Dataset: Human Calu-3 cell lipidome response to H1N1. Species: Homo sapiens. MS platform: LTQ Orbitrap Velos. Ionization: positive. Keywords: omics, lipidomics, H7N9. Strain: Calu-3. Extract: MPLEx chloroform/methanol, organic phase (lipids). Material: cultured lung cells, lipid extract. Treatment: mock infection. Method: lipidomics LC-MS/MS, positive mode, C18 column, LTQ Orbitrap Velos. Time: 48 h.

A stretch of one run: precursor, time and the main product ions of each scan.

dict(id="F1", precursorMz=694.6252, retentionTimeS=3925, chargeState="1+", peaks={311.2597: 5, 313.2488: 9, 339.2720: 40, 341.3305: 8, 367.3280: 5, 393.4350: 9, 395.3438: 45, 421.3831: 8, 423.4617: 8, 659.6548: 100, 676.8284: 8, 677.6494: 75})

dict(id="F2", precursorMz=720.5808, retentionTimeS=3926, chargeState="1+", peaks={183.9677: 100, 579.3943: 8, 580.3778: 5, 593.3561: 15, 594.3989: 14, 702.7109: 6})

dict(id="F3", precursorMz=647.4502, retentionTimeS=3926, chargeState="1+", peaks={147.1149: 1, 189.1612: 1, 291.1106: 1, 347.1725: 5, 385.2242: 2, 403.2342: 1, 441.2862: 13, 442.2892: 1, 591.3883: 4, 647.4493: 100})

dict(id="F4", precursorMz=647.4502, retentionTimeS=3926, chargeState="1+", peaks={347.2324: 7, 385.2955: 11, 441.3545: 100, 442.0134: 4, 591.4957: 34})

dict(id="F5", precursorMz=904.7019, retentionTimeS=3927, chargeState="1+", peaks={183.9750: 100, 184.9564: 13, 492.5052: 13, 493.4142: 7, 598.5198: 7, 710.3477: 22, 719.4666: 9, 780.7848: 10, 845.6842: 44, 846.8684: 15, 872.5051: 8, 886.0356: 22, 886.7135: 8, 887.7372: 9})

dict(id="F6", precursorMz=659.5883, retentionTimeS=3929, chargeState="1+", peaks={95.0844: 44, 97.1000: 28, 109.0999: 34, 111.1155: 13, 121.0997: 22, 123.1153: 18, 135.1151: 21, 149.1305: 11, 264.2650: 47, 265.2677: 27, 292.2960: 35, 293.2998: 22, 321.3107: 11, 659.5871: 100})

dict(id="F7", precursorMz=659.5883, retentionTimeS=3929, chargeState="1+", peaks={264.2421: 21, 265.2372: 31, 292.2664: 19, 293.2456: 22, 303.2509: 7, 321.2675: 42, 349.3643: 9, 377.3545: 18, 391.2820: 5, 585.5621: 27, 603.5507: 5, 629.7086: 15, 640.7206: 19, 641.7045: 100})

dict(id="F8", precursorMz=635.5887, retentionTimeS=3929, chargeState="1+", peaks={95.0845: 9, 97.1001: 19, 109.0998: 9, 111.1155: 10, 121.0998: 5, 123.1155: 6, 265.2666: 4, 268.2961: 100, 269.2996: 73, 286.3066: 17, 287.3101: 11, 366.3694: 5, 617.6342: 79, 635.5806: 24})

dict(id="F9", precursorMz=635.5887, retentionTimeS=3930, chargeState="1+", peaks={268.2685: 11, 269.2817: 11, 339.2376: 5, 367.3460: 9, 616.8797: 3, 617.6775: 100, 618.5392: 5})

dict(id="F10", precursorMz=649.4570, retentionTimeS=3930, peaks={147.1149: 2, 189.1612: 1, 291.1108: 1, 347.1725: 4, 348.1761: 6, 349.1788: 2, 386.2277: 2, 404.2380: 1, 441.2862: 4, 442.2892: 13, 443.2927: 9, 592.3914: 3, 593.3949: 5, 649.4568: 100})

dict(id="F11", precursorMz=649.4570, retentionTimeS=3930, peaks={347.2227: 3, 348.2270: 6, 385.2812: 5, 386.3564: 11, 387.3188: 5, 441.3763: 40, 442.3600: 100, 443.3653: 58, 592.4900: 25, 593.5043: 36})

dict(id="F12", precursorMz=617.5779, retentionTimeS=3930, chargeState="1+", peaks={93.0688: 4, 95.0845: 29, 97.1001: 100, 109.0999: 22, 111.1156: 52, 121.0998: 9, 123.1153: 11, 125.1309: 11, 135.1150: 10, 137.1308: 7, 149.1305: 6, 163.1457: 4, 268.2965: 16, 269.2994: 5})

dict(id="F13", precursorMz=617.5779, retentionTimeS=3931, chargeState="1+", peaks={135.0642: 15, 149.1666: 12, 163.2068: 12, 177.1347: 15, 233.2208: 15, 265.3180: 12, 289.3236: 34, 307.2472: 79, 317.3646: 64, 335.2890: 100, 349.3786: 12, 361.3654: 19, 363.3850: 30, 599.6011: 57})

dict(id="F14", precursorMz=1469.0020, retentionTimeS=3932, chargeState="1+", peaks={721.6160: 34, 728.9456: 27, 824.4359: 26, 875.5952: 100, 878.4088: 41, 895.6195: 36, 897.6464: 24, 919.5388: 24, 1077.8014: 13, 1154.6322: 16, 1223.5054: 16, 1406.7476: 31, 1450.2800: 72, 1451.1510: 50})

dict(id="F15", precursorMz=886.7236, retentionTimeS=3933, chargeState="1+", peaks={184.0255: 54, 536.3207: 40, 574.4753: 44, 589.2787: 42, 602.4254: 40, 630.0892: 100, 631.5917: 50, 731.1332: 53, 802.0981: 58, 827.0012: 41, 827.7041: 93, 856.9513: 51, 867.9760: 54, 869.1360: 94})

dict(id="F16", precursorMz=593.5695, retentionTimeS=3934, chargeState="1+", peaks={292.0736: 14, 309.1948: 19, 310.3526: 18, 330.2220: 29, 385.2802: 31, 386.3124: 82, 387.3324: 87, 442.3348: 67, 443.4150: 71, 453.3723: 26, 467.4644: 12, 536.3989: 13, 537.3458: 100, 586.3467: 12})

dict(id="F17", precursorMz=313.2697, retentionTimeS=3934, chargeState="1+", peaks={91.0534: 1, 95.0844: 11, 97.1000: 4, 101.0588: 1, 103.0740: 1, 109.0998: 7, 111.1156: 1, 123.1153: 4, 137.1304: 2, 165.1622: 1, 221.2229: 1, 239.2333: 4, 257.2439: 12, 313.2693: 100})

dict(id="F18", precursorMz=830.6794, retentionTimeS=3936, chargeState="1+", peaks={184.0089: 100, 185.0120: 24, 186.0005: 8, 689.5909: 6})

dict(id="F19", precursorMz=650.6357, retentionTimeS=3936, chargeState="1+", peaks={348.2386: 6, 349.1815: 6, 350.2024: 6, 387.2562: 5, 388.2751: 6, 389.2527: 5, 442.4046: 20, 443.3526: 46, 444.3185: 64, 445.2833: 48, 594.5175: 20, 595.4330: 39, 633.6329: 100, 634.3881: 8})

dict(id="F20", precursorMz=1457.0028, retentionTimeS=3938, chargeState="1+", peaks={605.8418: 26, 848.7196: 30, 867.6359: 37, 893.5697: 37, 991.8749: 36, 1131.0835: 43, 1239.0553: 60, 1382.1323: 48, 1400.5065: 43, 1414.3242: 32, 1420.0596: 58, 1425.6448: 29, 1429.2273: 39, 1439.3124: 100})

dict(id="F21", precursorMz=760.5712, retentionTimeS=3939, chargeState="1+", peaks={183.9970: 100, 343.2700: 3, 365.0833: 4, 496.8814: 5, 509.3525: 5, 522.6046: 4, 649.3853: 4, 699.4640: 3, 742.8062: 4, 743.6904: 6})

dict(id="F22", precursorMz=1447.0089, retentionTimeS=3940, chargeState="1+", peaks={601.5389: 20, 798.6603: 15, 800.4868: 13, 845.5245: 28, 847.8044: 12, 848.5924: 12, 853.4048: 46, 854.6074: 33, 871.5649: 100, 872.6033: 45, 873.5427: 31, 875.0668: 18, 879.4664: 21, 898.6576: 35})

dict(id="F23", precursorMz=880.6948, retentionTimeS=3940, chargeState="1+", peaks={183.9956: 100, 185.0340: 19, 186.0040: 6, 592.5240: 7, 614.5185: 4, 697.5698: 3, 739.6078: 21, 821.7385: 35, 822.5708: 4, 837.7965: 4, 862.0931: 6, 862.8409: 11, 872.1764: 3})

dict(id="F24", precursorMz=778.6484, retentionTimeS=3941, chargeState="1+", peaks={184.0114: 100, 185.0289: 25, 186.0412: 16, 392.3951: 5, 595.6316: 5, 654.6661: 48, 735.5750: 4, 760.7660: 5})

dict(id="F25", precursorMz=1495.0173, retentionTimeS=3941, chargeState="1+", peaks={721.5828: 71, 734.6161: 41, 748.4271: 86, 749.7821: 40, 788.8745: 62, 802.7889: 80, 873.5005: 43, 875.4833: 75, 876.5350: 63, 878.7625: 56, 893.5555: 100, 895.8219: 90, 901.7681: 40, 1476.2493: 81})

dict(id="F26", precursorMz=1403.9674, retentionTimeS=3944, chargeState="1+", peaks={754.4333: 11, 755.4771: 39, 756.4149: 100, 757.4138: 29, 767.9933: 8, 791.9016: 12, 997.0308: 11, 1120.5791: 8, 1290.1742: 9, 1303.9952: 10, 1342.8901: 23, 1351.7452: 9, 1385.5948: 25, 1386.3352: 17})

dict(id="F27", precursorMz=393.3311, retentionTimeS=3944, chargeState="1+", peaks={93.0688: 14, 95.0844: 59, 97.1000: 24, 107.0842: 13, 109.0999: 36, 121.0996: 24, 123.1153: 19, 133.0995: 13, 135.1151: 17, 147.1148: 11, 294.3118: 40, 295.3150: 43, 319.2952: 11, 393.3308: 100})

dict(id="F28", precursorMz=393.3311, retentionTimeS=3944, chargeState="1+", peaks={109.1093: 10, 123.0726: 12, 133.0973: 13, 135.1434: 10, 137.0698: 9, 161.1497: 12, 175.2013: 12, 205.2439: 15, 207.2304: 9, 219.2082: 13, 301.3441: 100, 319.3683: 81, 339.7146: 8, 375.2504: 13})

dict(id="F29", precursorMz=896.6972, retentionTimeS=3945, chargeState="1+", peaks={184.2178: 100, 464.5060: 29, 489.3108: 39, 490.4279: 32, 599.6801: 28, 614.8042: 57, 616.3481: 68, 633.6216: 46, 636.2831: 45, 662.8032: 55, 836.6250: 40, 862.7948: 35, 877.8374: 38, 878.8208: 67})

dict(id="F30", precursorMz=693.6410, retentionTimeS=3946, peaks={184.0706: 100, 185.0740: 17})

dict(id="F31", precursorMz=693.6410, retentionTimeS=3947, peaks={184.0310: 100, 185.0791: 17, 295.1925: 6, 405.3949: 6, 412.2723: 4, 425.4464: 5, 437.4218: 9, 511.3597: 5, 619.3572: 4, 635.7325: 14, 651.6150: 4, 661.5992: 5, 675.6902: 48, 676.6080: 36})

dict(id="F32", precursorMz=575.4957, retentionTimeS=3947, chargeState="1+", peaks={93.0688: 18, 95.0844: 74, 97.1001: 42, 107.0843: 20, 109.0999: 47, 111.1155: 22, 121.0997: 64, 123.1153: 27, 135.1151: 61, 137.1307: 16, 149.1305: 29, 237.2182: 28, 265.2491: 24, 575.4958: 100})

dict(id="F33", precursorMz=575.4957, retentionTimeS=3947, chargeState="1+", peaks={121.0727: 6, 135.0037: 11, 149.0533: 10, 151.1657: 8, 163.1597: 8, 219.1316: 14, 237.1393: 62, 247.2318: 16, 265.2063: 100, 293.2365: 14, 321.3032: 26, 322.7083: 5, 339.3509: 6, 501.5124: 23})

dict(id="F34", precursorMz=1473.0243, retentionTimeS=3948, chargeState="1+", peaks={575.5714: 21, 601.6241: 14, 853.4971: 60, 854.4946: 18, 869.6865: 16, 871.6110: 100, 872.6042: 56, 873.5775: 19, 874.6731: 14, 879.6420: 65, 880.6534: 28, 897.4768: 89, 898.5405: 65, 899.5316: 29})

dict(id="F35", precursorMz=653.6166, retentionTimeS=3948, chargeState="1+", peaks={271.2441: 4, 311.2730: 4, 341.3213: 10, 367.4164: 5, 369.4120: 4, 397.3325: 5, 561.6854: 4, 593.4536: 4, 607.6513: 4, 617.7673: 7, 618.6317: 6, 625.5318: 7, 635.6155: 100, 636.6407: 32})

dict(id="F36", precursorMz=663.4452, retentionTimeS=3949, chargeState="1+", peaks={551.3451: 16, 607.4064: 100, 608.0103: 3, 644.7452: 5, 645.7195: 5})

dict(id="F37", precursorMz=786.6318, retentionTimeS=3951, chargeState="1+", peaks={184.0620: 100, 339.4222: 3, 392.4100: 27, 395.2659: 12, 448.4835: 4, 474.3526: 5, 504.4425: 5, 589.6141: 3, 646.3367: 3, 752.2003: 6, 768.7307: 31})

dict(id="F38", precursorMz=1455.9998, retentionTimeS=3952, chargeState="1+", peaks={605.7629: 100, 762.8394: 52, 808.8873: 36, 850.4796: 45, 851.5657: 30, 852.5807: 67, 859.6058: 32, 865.6420: 34, 872.8223: 33, 877.6421: 40, 878.4490: 73, 881.1658: 40, 1219.1276: 30, 1437.1108: 51})

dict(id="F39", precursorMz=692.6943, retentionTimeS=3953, peaks={184.0440: 100, 347.2231: 13, 348.1993: 10, 403.2955: 22, 404.3361: 21, 459.3947: 6, 460.3347: 20, 551.5856: 4, 577.5603: 3, 634.7921: 4, 674.7242: 15, 675.5607: 11})

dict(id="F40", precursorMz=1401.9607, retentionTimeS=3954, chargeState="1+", peaks={439.4332: 11, 465.8271: 51, 717.7537: 30, 770.2283: 20, 792.8927: 40, 793.7146: 34, 828.1757: 39, 879.9399: 100, 1015.5480: 15, 1021.5168: 22, 1280.6313: 53, 1343.2257: 69, 1357.9454: 32})

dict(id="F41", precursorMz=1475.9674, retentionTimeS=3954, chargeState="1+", peaks={95.0844: 6, 109.0998: 5, 121.0998: 4, 176.9894: 4, 256.9549: 12, 263.2332: 4, 265.2488: 6, 274.9653: 100, 599.4947: 5, 601.5106: 76, 603.5237: 5, 875.4684: 4})

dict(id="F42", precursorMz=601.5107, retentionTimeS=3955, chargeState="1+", peaks={93.0688: 27, 95.0844: 100, 96.0877: 18, 97.1000: 30, 107.0842: 24, 109.0998: 61, 111.1155: 14, 121.0996: 43, 123.1153: 35, 133.0995: 15, 135.1151: 38, 137.1306: 13, 149.1304: 20, 265.2490: 14})

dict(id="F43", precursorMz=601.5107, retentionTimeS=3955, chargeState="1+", peaks={135.0516: 20, 245.1638: 12, 247.2967: 14, 248.2353: 13, 263.2348: 49, 264.2318: 47, 265.1732: 100, 266.2885: 38, 319.2722: 51, 320.2140: 48, 321.2781: 43, 322.3231: 23, 528.5438: 40, 546.5424: 17})

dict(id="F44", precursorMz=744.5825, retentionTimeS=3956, peaks={184.0220: 100, 504.3681: 8, 603.6789: 41, 684.7588: 5, 685.6489: 4, 725.7100: 7, 726.7572: 5, 727.8380: 3})

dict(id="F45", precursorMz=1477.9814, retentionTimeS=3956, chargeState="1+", peaks={93.0686: 5, 95.0844: 15, 109.1002: 7, 121.0996: 5, 135.1150: 6, 176.9896: 10, 195.0003: 8, 256.9555: 18, 274.9656: 100, 275.9677: 6, 276.9702: 5, 601.5104: 12, 602.5149: 11, 603.5164: 5})

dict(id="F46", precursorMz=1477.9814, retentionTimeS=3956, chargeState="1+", peaks={601.6010: 28, 602.5670: 31, 603.5881: 10, 857.6559: 3, 858.6421: 5, 873.5586: 5, 874.6047: 9, 875.5748: 80, 876.5172: 100, 877.5013: 33, 878.5264: 7})

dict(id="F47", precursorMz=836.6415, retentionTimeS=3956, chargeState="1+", peaks={93.0688: 13, 95.0844: 14, 119.0841: 17, 129.0530: 16, 133.0991: 14, 146.9796: 23, 164.0060: 12, 184.0705: 74, 203.1765: 19, 361.2689: 100, 378.4037: 25, 476.3795: 45, 653.5984: 19, 777.5743: 17})

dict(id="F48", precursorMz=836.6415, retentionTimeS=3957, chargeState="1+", peaks={361.2646: 20, 448.4278: 4, 474.3867: 7, 476.3543: 100, 537.5822: 4, 653.6325: 3, 656.7094: 10, 695.6703: 5, 777.6029: 43, 793.6204: 11, 818.7206: 21})

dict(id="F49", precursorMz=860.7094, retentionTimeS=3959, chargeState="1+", peaks={314.3287: 19, 445.3934: 26, 522.4384: 22, 594.6096: 20, 608.6857: 22, 676.4503: 22, 719.7682: 26, 736.8944: 23, 739.2399: 30, 750.7101: 17, 816.4615: 19, 817.7228: 100, 842.4564: 17, 843.7914: 18})

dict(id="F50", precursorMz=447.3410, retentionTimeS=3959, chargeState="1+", peaks={119.0939: 3, 149.0215: 100, 233.1486: 4, 244.8479: 3, 349.3612: 4})

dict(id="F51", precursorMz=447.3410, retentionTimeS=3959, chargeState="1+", peaks={85.0615: 9, 141.0609: 45, 289.1820: 100, 305.3394: 8, 307.2683: 68, 319.2856: 20, 348.3660: 8, 349.3898: 15, 375.4062: 9, 377.3063: 11, 387.3567: 11, 391.3871: 12, 429.4296: 18, 431.0340: 44})

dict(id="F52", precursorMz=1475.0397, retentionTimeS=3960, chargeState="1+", peaks={599.6152: 11, 600.7068: 7, 601.5287: 46, 602.6165: 11, 857.5657: 4, 873.4941: 37, 874.5388: 27, 875.5492: 100, 876.5586: 32, 877.6014: 5, 899.5946: 6, 900.5483: 5})

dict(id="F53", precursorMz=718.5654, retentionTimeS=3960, peaks={183.9871: 100, 360.4095: 4, 378.3670: 6, 379.4291: 7, 434.4150: 6, 577.6065: 14, 579.5190: 4, 593.4246: 9, 699.5526: 4, 700.7560: 9, 701.8036: 5})

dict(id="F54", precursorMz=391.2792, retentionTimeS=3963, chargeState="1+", peaks={120.9982: 34, 137.0998: 32, 187.1158: 30, 205.2386: 17, 221.1785: 21, 223.1987: 19, 233.2491: 22, 268.0440: 28, 291.1497: 44, 297.2726: 18, 299.2894: 100, 317.1728: 42, 364.1775: 31, 373.1685: 42})

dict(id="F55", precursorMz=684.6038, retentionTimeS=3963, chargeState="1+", peaks={95.0844: 100, 97.1001: 18, 109.0998: 83, 123.1153: 33, 127.1101: 14, 137.1307: 14, 183.1717: 43, 211.2026: 23, 359.0234: 14, 411.3410: 31, 439.3723: 89, 467.4026: 93, 495.4339: 24, 523.4652: 15})

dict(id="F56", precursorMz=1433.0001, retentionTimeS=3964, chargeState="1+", peaks={508.4919: 38, 550.5127: 46, 746.6080: 36, 827.6331: 31, 853.7335: 46, 871.6097: 26, 984.6323: 34, 1109.0343: 38, 1144.6118: 25, 1176.3008: 26, 1313.0759: 95, 1371.4534: 22, 1375.1525: 37, 1414.2841: 100})

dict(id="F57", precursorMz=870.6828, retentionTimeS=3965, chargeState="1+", peaks={183.9870: 100, 606.6315: 3})

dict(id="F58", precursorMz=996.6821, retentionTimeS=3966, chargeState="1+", peaks={252.2761: 32, 539.5603: 26, 555.5176: 22, 580.4827: 20, 656.4612: 18, 667.1884: 18, 760.6992: 12, 778.3762: 19, 849.7856: 17, 922.3425: 16, 935.9629: 51, 936.6489: 34, 977.9734: 100, 979.1877: 15})

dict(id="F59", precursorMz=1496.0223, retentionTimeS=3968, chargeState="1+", peaks={720.6147: 42, 828.8885: 16, 875.4587: 18, 877.4952: 36, 878.5052: 23, 879.5552: 51, 895.5774: 46, 896.4998: 33, 897.5565: 100, 898.7505: 25, 905.8386: 24, 1478.3707: 32, 1479.0370: 25, 1480.2681: 22})

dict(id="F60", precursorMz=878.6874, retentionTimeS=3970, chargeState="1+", peaks={184.0060: 100, 592.5594: 5, 737.6854: 10, 818.6698: 9, 819.7882: 22, 835.7344: 15})

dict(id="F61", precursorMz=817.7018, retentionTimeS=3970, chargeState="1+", peaks={184.0658: 100, 185.0564: 11, 378.7835: 6, 384.2629: 5, 411.3508: 6, 533.6512: 5, 560.8318: 7, 562.7160: 4, 563.5620: 6, 611.4298: 4, 634.8014: 6, 636.2056: 8, 693.7170: 7, 799.9694: 7})

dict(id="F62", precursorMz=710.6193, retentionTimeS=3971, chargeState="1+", peaks={95.0844: 100, 97.1000: 37, 109.0998: 86, 111.1154: 24, 121.0996: 37, 123.1153: 35, 127.1101: 71, 135.1150: 37, 137.1306: 21, 411.3412: 73, 437.3560: 25, 439.3722: 35, 465.3875: 57, 549.4795: 50})

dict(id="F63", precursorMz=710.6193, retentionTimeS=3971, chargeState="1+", peaks={411.3714: 70, 437.3962: 26, 439.3849: 39, 465.4308: 56, 467.4531: 3, 493.4654: 11, 521.4965: 21, 549.5428: 100, 693.6378: 18})

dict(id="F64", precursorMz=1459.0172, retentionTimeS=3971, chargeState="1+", peaks={507.9301: 31, 605.7882: 34, 798.8208: 31, 802.9596: 35, 855.8955: 33, 857.6024: 53, 871.6085: 40, 885.6278: 42, 1090.7284: 62, 1202.9644: 32, 1346.3757: 32, 1399.1774: 37, 1441.0115: 100, 1459.0381: 65})

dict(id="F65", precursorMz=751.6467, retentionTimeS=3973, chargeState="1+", peaks={95.0844: 4, 107.0848: 3, 119.0836: 4, 184.0707: 100, 185.0743: 39, 186.0750: 29, 187.0799: 3, 274.7288: 3, 387.2892: 5, 388.2875: 7, 653.4851: 15})

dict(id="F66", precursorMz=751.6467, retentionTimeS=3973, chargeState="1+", peaks={184.1410: 48, 185.0372: 27, 186.1811: 18, 364.3126: 29, 365.3192: 24, 387.3687: 27, 388.3586: 18, 390.3575: 48, 391.3506: 39, 627.8296: 24, 653.5802: 76, 708.6290: 16, 733.6810: 69, 751.6515: 100})

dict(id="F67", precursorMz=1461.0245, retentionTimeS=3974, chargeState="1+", peaks={589.6602: 33, 841.6492: 29, 853.4735: 39, 860.7290: 62, 862.5193: 43, 868.8323: 34, 873.5463: 44, 885.5099: 100, 886.4824: 42, 898.4678: 30, 899.5579: 62, 1005.0460: 32, 1178.7770: 33, 1443.8096: 54})

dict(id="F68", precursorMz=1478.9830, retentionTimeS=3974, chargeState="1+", peaks={95.0842: 14, 109.0998: 11, 121.1005: 9, 176.9879: 10, 184.0708: 21, 256.9554: 16, 268.9585: 6, 274.9654: 100, 275.9686: 9, 276.9695: 23, 603.5112: 9, 604.5311: 6, 1191.3463: 7, 1268.6779: 12})

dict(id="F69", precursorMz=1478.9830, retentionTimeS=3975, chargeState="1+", peaks={601.5704: 12, 602.6006: 42, 603.5912: 37, 604.6031: 24, 857.6063: 6, 873.6431: 7, 874.4196: 5, 875.6185: 43, 876.5659: 75, 877.5336: 100, 878.5962: 74, 879.6252: 40, 880.4700: 5, 891.6155: 7})

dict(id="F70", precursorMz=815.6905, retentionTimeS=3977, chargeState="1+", peaks={184.0319: 100, 312.1970: 3, 314.2499: 8, 376.3329: 10, 416.6719: 4, 534.3566: 9, 625.8499: 8, 692.3462: 4, 693.6191: 7, 694.6886: 3, 757.7163: 9, 775.6705: 4, 798.8663: 27, 800.7024: 11})

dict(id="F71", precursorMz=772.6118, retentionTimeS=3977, peaks={183.9502: 100, 504.2243: 9, 631.5986: 10})

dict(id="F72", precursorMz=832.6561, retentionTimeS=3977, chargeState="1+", peaks={184.0706: 100, 185.0742: 14, 186.0749: 11, 691.6405: 9})

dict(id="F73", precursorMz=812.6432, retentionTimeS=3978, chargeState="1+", peaks={95.0845: 7, 97.0999: 4, 109.0998: 4, 120.9646: 5, 124.9983: 5, 184.0707: 100, 207.9951: 14, 337.2697: 4, 339.2849: 20, 376.3892: 4, 421.3644: 4, 423.3770: 6})

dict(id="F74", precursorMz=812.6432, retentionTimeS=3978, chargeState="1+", peaks={318.3755: 35, 390.2998: 50, 398.0517: 41, 423.4427: 49, 474.4425: 76, 530.4481: 36, 571.6227: 63, 605.7113: 52, 629.8868: 39, 689.7030: 48, 753.8779: 56, 754.4941: 43, 755.5491: 46, 794.7808: 100})

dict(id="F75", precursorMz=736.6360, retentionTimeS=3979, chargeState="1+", peaks={184.0006: 3, 437.3934: 88, 465.4587: 65, 493.4831: 3, 547.5236: 9, 575.5568: 100, 719.6556: 29})

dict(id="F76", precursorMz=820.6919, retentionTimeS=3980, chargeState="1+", peaks={98.0952: 13, 184.0708: 100, 185.0744: 11, 186.0752: 6, 467.3665: 11, 551.4929: 4, 820.6907: 18})

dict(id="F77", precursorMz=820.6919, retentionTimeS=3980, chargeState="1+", peaks={184.0417: 25, 185.0706: 6, 467.4463: 29, 551.5770: 15, 564.5328: 7, 567.6726: 7, 581.5288: 6, 587.4667: 5, 635.7390: 6, 696.7589: 5, 761.6581: 27, 762.6346: 6, 802.7509: 19, 820.6819: 100})

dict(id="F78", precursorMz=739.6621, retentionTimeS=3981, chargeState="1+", peaks={438.4644: 11, 439.4703: 27, 440.3778: 19, 453.4808: 100, 467.4368: 17, 468.4317: 23, 538.6046: 32, 539.6010: 14, 577.6208: 27, 578.6525: 24, 593.6976: 10, 680.5654: 14, 721.6566: 11, 722.6879: 32})

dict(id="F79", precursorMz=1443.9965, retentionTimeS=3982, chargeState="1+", peaks={588.6177: 48, 818.4423: 36, 840.3547: 46, 866.4316: 100, 871.7500: 31, 922.6299: 69, 1029.2083: 30, 1044.7056: 25, 1134.5449: 37, 1161.6094: 49, 1306.7561: 28, 1367.8411: 28, 1385.9940: 86, 1426.3064: 69})

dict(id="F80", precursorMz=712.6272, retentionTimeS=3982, peaks={411.3416: 19, 412.3440: 37, 413.3473: 32, 437.3537: 13, 438.3596: 39, 439.3644: 42, 440.3759: 43, 441.3787: 40, 465.3897: 10, 466.3906: 29, 467.3943: 36, 550.4827: 43, 551.4863: 100, 712.6205: 17})

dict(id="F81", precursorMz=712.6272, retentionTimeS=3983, peaks={411.3810: 13, 412.4064: 38, 413.4161: 20, 438.4308: 19, 439.4408: 45, 440.5219: 55, 441.4020: 45, 466.5313: 22, 467.4814: 33, 550.6082: 39, 551.5265: 100, 693.6705: 13, 694.7535: 18, 695.6758: 29})

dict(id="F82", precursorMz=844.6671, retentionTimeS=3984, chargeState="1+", peaks={184.0449: 100, 264.3073: 5, 337.1058: 5, 502.7097: 9, 564.5026: 4, 585.7789: 9, 587.5005: 12, 588.5543: 6, 589.4231: 5, 593.2800: 10, 633.4783: 8, 647.3459: 4, 812.7909: 4, 826.7715: 9})

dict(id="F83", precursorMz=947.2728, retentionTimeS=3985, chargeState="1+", peaks={236.8177: 19, 426.1240: 20, 451.3976: 19, 615.5929: 24, 635.6921: 17, 665.6821: 19, 687.7935: 17, 763.6816: 19, 886.8646: 35, 887.7198: 19, 902.8005: 17, 912.7360: 35, 928.8611: 100, 929.7645: 72})

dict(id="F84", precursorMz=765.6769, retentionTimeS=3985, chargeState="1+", peaks={309.3232: 5, 345.2544: 4, 499.2188: 8, 619.7155: 100, 620.6443: 11, 626.4626: 4, 641.6282: 41, 642.7273: 11, 645.8058: 4, 667.5470: 18, 668.6624: 9, 707.6112: 13, 738.8918: 4, 741.0702: 6})

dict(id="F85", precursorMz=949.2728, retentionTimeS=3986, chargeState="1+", peaks={306.1157: 18, 490.4264: 21, 491.4001: 21, 521.7454: 17, 548.6275: 22, 549.5363: 19, 574.4700: 36, 738.8341: 20, 867.8149: 19, 870.8873: 19, 885.7012: 20, 889.7561: 100, 890.8518: 22, 931.0535: 35})

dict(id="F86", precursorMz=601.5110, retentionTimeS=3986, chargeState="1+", peaks={93.0688: 26, 95.0845: 100, 97.1001: 32, 107.0843: 25, 109.0999: 63, 121.0997: 46, 123.1154: 35, 133.0996: 15, 135.1151: 39, 137.1307: 16, 149.1305: 24, 263.2335: 19, 265.2493: 24, 601.5112: 78})

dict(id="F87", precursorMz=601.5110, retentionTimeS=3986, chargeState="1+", peaks={147.1046: 9, 149.0614: 21, 163.0832: 19, 175.1012: 13, 245.1753: 17, 247.1244: 33, 263.1682: 59, 265.1799: 97, 319.2786: 100, 321.3659: 33, 339.3464: 12, 527.6269: 31, 528.5535: 9, 545.6220: 14})

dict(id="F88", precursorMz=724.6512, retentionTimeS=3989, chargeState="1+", peaks={311.3460: 4, 361.3315: 41, 364.2241: 100, 425.3903: 5, 600.6775: 8, 626.4943: 8, 664.9384: 4, 666.4816: 10, 667.1892: 4, 679.4875: 4, 681.6072: 62, 682.6455: 8, 706.6791: 32, 707.6222: 10})

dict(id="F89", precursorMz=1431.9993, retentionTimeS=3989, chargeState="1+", peaks={552.6018: 41, 604.4845: 70, 795.6539: 59, 853.2262: 44, 871.5398: 39, 878.7994: 100, 998.9510: 51, 1209.3665: 59, 1352.2139: 45, 1367.4277: 51, 1396.1578: 41, 1400.2452: 92, 1413.3378: 82, 1414.1213: 83})

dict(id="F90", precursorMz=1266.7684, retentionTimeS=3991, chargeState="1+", peaks={547.4032: 13, 664.8189: 14, 723.4636: 18, 929.7836: 20, 985.1659: 17, 1054.6237: 23, 1082.0222: 20, 1207.0975: 56, 1211.7661: 24, 1222.9858: 23, 1224.2140: 14, 1231.9823: 13, 1248.9512: 100, 1250.0499: 30})

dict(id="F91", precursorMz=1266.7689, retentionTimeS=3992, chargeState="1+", peaks={389.9700: 61, 792.6677: 37, 1015.6481: 36, 1050.9258: 36, 1139.2086: 37, 1154.8480: 73, 1181.5933: 36, 1210.9873: 76, 1223.0602: 74, 1248.1094: 100, 1249.4958: 81, 1250.4606: 58, 1251.2563: 34, 1253.4630: 38})
